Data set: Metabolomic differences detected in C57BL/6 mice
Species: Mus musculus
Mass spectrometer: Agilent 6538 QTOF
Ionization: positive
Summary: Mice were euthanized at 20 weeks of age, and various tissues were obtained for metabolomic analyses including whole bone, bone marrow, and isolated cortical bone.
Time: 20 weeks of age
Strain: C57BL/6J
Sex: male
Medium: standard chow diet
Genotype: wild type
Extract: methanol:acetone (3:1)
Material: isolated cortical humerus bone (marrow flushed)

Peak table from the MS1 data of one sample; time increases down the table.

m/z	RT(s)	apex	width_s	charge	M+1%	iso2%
220.932	954	1.9e3	59	-	-	-
240.953	955	2.0e3	108	-	-	-
195.909	955	1.4e3	16	-	-	-
215.083	956	1.3e3	14	-	-	-
294.896	958	2.1e3	150	-	-	-
193.991	958	1.7e3	16	-	-	-
158.972	960	1.7e3	31	-	-	-
305.148	965	1.4e3	23	-	-	-
217.103	967	3.7e3	22	-	-	-
214.915	967	3.2e3	101	-	-	-
138.101	969	6.4e3	19	-	-	-
116.928	969	1.4e3	16	-	-	-
276.886	970	1.3e3	12	-	-	-
120.968	974	2.7e3	11	-	-	-
116.973	974	1.7e3	16	-	-	-
128.948	974	1.3e3	89	-	-	-
1521.950	974	1.2e3	54	-	-	-
110.941	975	2.0e3	40	-	-	-
195.909	975	1.2e3	8	-	-	-
158.976	977	2.1e3	14	-	-	-
99.998	977	1.4e3	16	-	-	-
137.962	980	2.7e3	38	-	-	-
114.955	980	2.1e3	11	-	-	-
137.106	982	2.5e3	41	-	-	-
256.902	982	1.3e3	18	-	-	-
102.951	982	1.3e3	8	-	-	-
217.097	984	3.6e3	10	-	-	-
172.089	984	1.3e3	14	-	-	-
224.909	986	1.2e3	12	-	-	-
259.125	986	1.2e3	16	-	-	-
111.943	986	1.2e3	25	-	-	-
160.982	988	2.6e3	94	-	-	-
217.103	989	3.2e3	10	-	-	-
214.910	992	2.8e3	10	-	-	-
111.940	993	1.3e3	18	-	-	-
138.097	994	5.5e3	30	-	-	-
353.263	994	2.9e3	15	-	-	-
161.977	997	1.9e3	42	-	-	-
160.176	1001	1.4e3	30	-	-	-
148.991	1003	1.3e3	16	-	-	-
162.916	1005	1.3e3	53	-	-	-
130.998	1007	2.3e3	64	-	-	-
231.905	1007	1.6e3	15	-	-	-
110.067	1007	1.2e3	10	-	-	-
178.024	1008	1.3e3	25	-	-	-
217.097	1009	4.1e3	16	-	-	-
137.958	1009	2.8e3	19	-	-	-
158.976	1009	1.5e3	11	-	-	-
152.115	1012	1.4e3	11	-	-	-
102.937	1014	1.7e3	18	-	-	-
305.154	1014	1.5e3	16	-	-	-
126.965	1015	1.5e3	14	-	-	-
114.955	1016	1.8e3	12	-	-	-
138.101	1019	4.1e3	14	-	-	-
161.977	1019	1.7e3	19	-	-	-
111.943	1019	1.5e3	31	-	-	-
136.057	1023	2.5e3	12	-	-	-
218.915	1023	1.5e3	26	-	-	-
111.940	1026	1.6e3	18	-	-	-
143.991	1027	1.8e3	23	-	-	-
136.110	1029	3.1e3	41	-	-	-
215.119	1029	1.3e3	10	-	-	-
204.884	1030	1.4e3	22	-	-	-
126.124	1031	1.9e3	74	-	-	-
420.832	1031	1.7e3	23	-	-	-
174.143	1034	3.4e3	177	-	-	-
285.271	1035	2.8e3	18	-	-	-
143.995	1037	1.8e3	10	-	-	-
320.893	1037	1.4e3	79	-	-	-
413.261	1038	2.8e3	259	-	-	-
244.915	1039	3.6e3	116	-	-	-
220.932	1039	1.6e3	33	-	-	-
111.940	1042	2.1e3	23	-	-	-
231.905	1042	1.7e3	52	-	-	-
138.101	1045	3.3e3	22	-	-	-
99.998	1045	2.1e3	61	-	-	-
266.954	1048	1.3e3	57	-	-	-
147.028	1049	3.2e3	48	-	-	-
178.903	1049	1.3e3	15	-	-	-
102.937	1050	2.1e3	23	-	-	-
301.134	1050	1.8e3	110	-	-	-
425.210	1050	1.5e3	19	-	-	-
217.103	1052	4.1e3	25	-	-	-
198.909	1053	2.6e3	29	-	-	-
137.106	1053	1.2e3	18	-	-	-
137.962	1054	2.8e3	80	-	-	-
158.972	1054	2.7e3	57	-	-	-
178.024	1054	2.0e3	20	-	-	-
193.159	1054	1.5e3	42	-	-	-
152.901	1054	1.4e3	41	-	-	-
248.893	1056	1.6e3	45	-	-	-
111.943	1057	1.5e3	40	-	-	-
120.968	1059	5.0e3	23	-	-	-
285.271	1059	2.1e3	11	-	-	-
161.977	1059	2.0e3	56	-	-	-
297.164	1059	1.5e3	11	-	-	-
193.991	1060	1.9e3	15	-	-	-
218.915	1061	1.5e3	16	-	-	-
104.897	1061	1.3e3	7	-	-	-
134.940	1063	1.8e3	7	-	-	-
